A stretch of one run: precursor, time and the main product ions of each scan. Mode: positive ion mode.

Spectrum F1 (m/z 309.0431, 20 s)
59.0500 28; 80.9485 100; 81.0704 4; 82.9454 23; 95.0864 5
96.0201 3; 99.0810 4; 117.0916 6; 127.8602 4; 181.9797 4
230.8804 4; 268.0163 28; 286.0269 92; 286.0566 5

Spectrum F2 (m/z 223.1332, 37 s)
81.0706 34; 84.9602 30; 93.0703 43; 95.0861 31; 99.0447 47
107.0861 81; 111.0810 28; 121.1013 29; 135.1168 27; 149.0963 84
163.1117 43; 199.9960 33; 212.9151 31; 223.1310 100

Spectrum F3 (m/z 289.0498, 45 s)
56.9655 6; 84.9602 7; 192.0332 15; 215.0494 8; 217.0647 19
224.8959 6; 233.0604 6; 235.0751 13; 242.9077 10; 243.0441 8
261.0271 5; 261.0550 100; 279.0652 39; 284.0713 8

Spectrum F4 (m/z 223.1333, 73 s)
69.0342 26; 84.9604 26; 93.0707 34; 95.0863 25; 99.0446 40
107.0860 74; 109.1017 26; 121.1016 29; 135.1169 33; 149.0962 72
163.1116 30; 176.9809 29; 199.9956 32; 223.1306 100

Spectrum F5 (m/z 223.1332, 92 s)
81.0704 31; 84.9604 31; 93.0706 41; 95.0860 27; 99.0448 45
107.0862 80; 135.1169 45; 149.0964 83; 159.1167 26; 163.1119 33
176.9808 26; 199.9965 26; 205.1228 28; 223.1316 100

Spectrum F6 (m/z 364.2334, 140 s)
60.0292 4; 80.9485 100; 82.9456 18; 115.0751 6; 218.2222 5
306.7627 7; 309.6655 16; 364.2299 10

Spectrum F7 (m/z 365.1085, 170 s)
62.9825 10; 80.9485 100; 82.9456 11; 87.9776 11; 135.0393 19
172.1225 8; 203.0540 8; 232.0344 15; 247.0454 11; 254.8351 8
275.0405 96; 277.8505 8; 306.8444 8; 365.1080 42

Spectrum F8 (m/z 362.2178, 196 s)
58.0522 5; 80.9485 100; 82.9454 30; 97.0657 7; 115.8629 6
194.1969 6

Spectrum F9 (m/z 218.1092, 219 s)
88.9691 2; 128.9508 5; 131.0021 3; 146.9611 3; 149.0121 17
153.9370 10; 158.0452 3; 167.0229 7; 176.9722 14; 177.0074 14
194.9827 5; 195.0175 3; 203.0858 23; 218.1091 100

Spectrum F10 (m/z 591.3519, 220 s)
73.0294 4; 80.0555 3; 80.9483 16; 82.9457 4; 89.0608 4
91.0551 6; 105.0707 3; 117.0706 5; 133.0864 4; 233.1335 12
278.1906 100; 315.1140 4; 353.8571 3

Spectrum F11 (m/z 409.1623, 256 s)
80.9485 50; 82.9455 23; 119.8862 2; 123.0417 3; 181.0829 3
235.1284 3; 237.1100 4; 310.7597 7; 334.7189 3; 349.8275 3
349.8743 3; 397.3313 3; 409.1631 100

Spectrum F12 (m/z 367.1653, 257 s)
59.0500 11; 80.9485 84; 82.9456 16; 123.0420 7; 137.0569 5
160.0762 10; 182.0819 14; 226.1221 6; 237.1097 7; 266.1181 7
308.7628 6; 325.1552 5; 349.1555 12; 367.1660 100

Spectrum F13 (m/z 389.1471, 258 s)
74.9870 3; 80.9484 27; 82.9457 10; 96.9224 3; 105.0704 6
130.0169 4; 136.1260 3; 184.1451 3; 285.7540 3; 285.8841 3
331.7820 3; 389.1480 100

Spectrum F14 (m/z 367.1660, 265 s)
59.0499 11; 80.9485 85; 82.9455 27; 123.0420 10; 137.0571 6
160.0759 11; 182.0811 6; 237.1093 7; 266.1174 5; 279.8476 5
307.1451 5; 308.7639 6; 349.1558 11; 367.1660 100

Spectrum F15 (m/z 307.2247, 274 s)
60.8879 3; 76.1028 2; 80.9485 100; 95.0861 3; 97.1018 3
107.0857 4; 149.0959 5; 198.0186 3; 233.0817 4; 249.1105 4
249.1575 2; 249.1825 64; 271.2063 3; 307.2242 86

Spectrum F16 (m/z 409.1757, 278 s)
72.9062 2; 76.9113 3; 80.9485 41; 82.9455 11; 123.0415 2
177.0895 2; 180.9337 2; 181.0829 4; 237.1089 3; 308.7604 3
310.7604 3; 409.1750 100

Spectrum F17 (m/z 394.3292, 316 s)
64.9782 2; 80.9486 31; 82.9456 16; 90.9771 4; 137.0727 1
155.0311 2; 198.8618 2; 206.8958 2; 208.8916 3; 294.9911 2
394.3295 100

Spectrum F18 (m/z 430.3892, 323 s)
57.0707 2; 80.9485 47; 82.9455 8; 90.9772 27; 138.9064 3
158.9642 14; 196.8656 7; 198.8623 5; 226.9513 9; 254.8239 4
256.8203 4; 311.2944 100; 389.1483 4; 430.3875 33

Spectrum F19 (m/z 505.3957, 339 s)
57.0706 3; 72.0451 9; 80.9485 9; 90.9770 4; 109.1017 4
123.0420 8; 240.2323 100; 266.1735 12; 268.2641 13; 403.2036 3
404.2070 9; 445.3630 9; 460.2695 8; 505.3985 66

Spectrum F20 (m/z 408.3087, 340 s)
81.0192 100; 94.0269 36; 108.0424 7; 136.0733 9; 150.0892 11
164.1049 15; 178.1203 12; 192.1360 11; 206.1516 13; 221.1750 13
236.1623 17; 248.1629 7; 250.1779 75; 266.1730 19

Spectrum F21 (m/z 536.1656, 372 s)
73.0475 4; 91.0580 17; 149.0452 12; 167.0556 34; 223.0652 4
225.0432 5; 239.0947 8; 281.0506 11; 283.0297 6; 299.0619 100
344.9771 11; 359.0287 8; 415.0369 8; 503.1065 3

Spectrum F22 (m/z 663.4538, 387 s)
57.0707 23; 147.1174 2; 251.0464 2; 307.1090 2; 327.0781 29
383.1408 49; 439.2036 67; 495.2663 100; 551.3289 42; 607.3916 20
663.4556 2

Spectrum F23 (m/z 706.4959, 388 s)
57.0707 17; 90.9773 2; 147.1165 2; 158.9655 2; 162.9980 4
211.7580 1; 327.0780 17; 383.1407 39; 439.2038 69; 495.2665 100
496.2696 2; 551.3294 46; 607.3918 39; 663.4562 19

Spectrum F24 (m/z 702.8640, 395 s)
90.9772 45; 158.9642 58; 226.9516 100; 294.9390 4; 362.9261 17
430.9125 4

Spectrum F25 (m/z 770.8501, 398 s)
90.9772 41; 158.9642 48; 226.9517 100; 262.1949 1; 294.9391 3
362.8857 2; 362.9265 17; 430.9144 7; 538.3663 1

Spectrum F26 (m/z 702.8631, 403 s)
90.9772 41; 158.9642 52; 226.9516 100; 294.9389 4; 362.9265 16
430.9112 3

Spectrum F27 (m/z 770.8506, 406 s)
90.9772 44; 158.9643 51; 216.2039 1; 226.9516 100; 294.9403 3
362.9265 17; 430.9137 6

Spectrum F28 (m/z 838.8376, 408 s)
90.9772 34; 139.1462 1; 158.9642 49; 207.9219 2; 226.9516 100
236.0222 1; 294.9383 4; 362.9267 22; 397.0971 2; 430.9138 12
577.6070 1; 584.5814 2; 672.6165 2

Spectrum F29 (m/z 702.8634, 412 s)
90.9772 48; 158.9642 60; 226.9516 100; 294.9389 6; 362.9265 16
430.9130 2

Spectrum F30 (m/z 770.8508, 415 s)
90.9772 43; 158.9642 56; 226.9517 100; 285.3328 1; 294.9398 4
362.9263 18; 416.1583 1; 430.9131 7; 510.8356 1

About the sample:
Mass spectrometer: Q Exactive
Run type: standard
Material: tryptophan-conjugated bile acid standard
Dataset: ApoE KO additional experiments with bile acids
